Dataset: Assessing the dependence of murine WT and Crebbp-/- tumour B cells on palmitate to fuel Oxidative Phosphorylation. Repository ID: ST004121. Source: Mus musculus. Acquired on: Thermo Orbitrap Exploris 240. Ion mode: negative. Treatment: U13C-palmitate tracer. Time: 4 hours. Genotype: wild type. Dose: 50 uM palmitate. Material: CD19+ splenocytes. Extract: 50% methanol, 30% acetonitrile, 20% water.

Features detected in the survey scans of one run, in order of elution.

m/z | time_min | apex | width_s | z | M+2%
721.948 | 9.62 | 1.1e5 | 33 | - | -
481.050 | 9.62 | 7.0e4 | 7 | - | -
666.758 | 9.62 | 5.1e4 | 24 | - | -
236.984 | 9.63 | 9.6e4 | 45 | - | -
314.893 | 9.63 | 7.8e4 | 37 | - | -
594.771 | 9.63 | 3.2e4 | 41 | - | -
330.879 | 9.65 | 6.7e4 | 47 | - | -
194.952 | 9.65 | 5.9e4 | 19 | - | -
518.820 | 9.65 | 5.8e4 | 33 | - | -
654.764 | 9.65 | 5.7e4 | 28 | - | -
492.823 | 9.65 | 5.0e4 | 27 | - | -
583.793 | 9.65 | 5.0e4 | 23 | - | -
450.838 | 9.65 | 3.5e4 | 20 | - | -
330.870 | 9.66 | 1.2e5 | 60 | - | -
752.741 | 9.66 | 5.8e4 | 25 | - | -
197.895 | 9.68 | 6.9e5 | 4 | 1 | -
194.906 | 9.68 | 5.4e5 | 4 | - | -
178.884 | 9.68 | 4.7e5 | 4 | - | -
274.872 | 9.68 | 4.1e5 | 4 | - | -
194.901 | 9.68 | 3.2e5 | 4 | - | -
406.034 | 9.68 | 2.7e5 | 73 | - | -
354.838 | 9.68 | 2.3e5 | 4 | - | -
434.864 | 9.68 | 2.0e5 | 51 | - | -
198.893 | 9.68 | 1.7e5 | 4 | - | -
272.883 | 9.68 | 1.4e5 | 4 | - | -
428.847 | 9.68 | 1.2e5 | 47 | - | -
95.025 | 9.68 | 6.3e4 | 70 | - | -
582.811 | 9.68 | 3.7e4 | 18 | - | -
548.816 | 9.68 | 3.2e4 | 15 | - | -
200.986 | 9.69 | 1.1e5 | 66 | - | -
554.823 | 9.69 | 5.8e4 | 32 | - | -
532.829 | 9.69 | 5.3e4 | 51 | - | -
843.869 | 9.69 | 4.0e4 | 36 | - | -
216.928 | 9.71 | 7.2e5 | 89 | - | -
623.970 | 9.71 | 1.3e5 | 39 | - | -
409.145 | 9.71 | 7.1e4 | 34 | - | -
280.910 | 9.71 | 5.2e4 | 52 | - | -
548.805 | 9.71 | 5.0e4 | 37 | - | -
194.942 | 9.71 | 4.7e4 | 7 | - | -
500.972 | 9.72 | 1.5e5 | 14 | 1 | 19
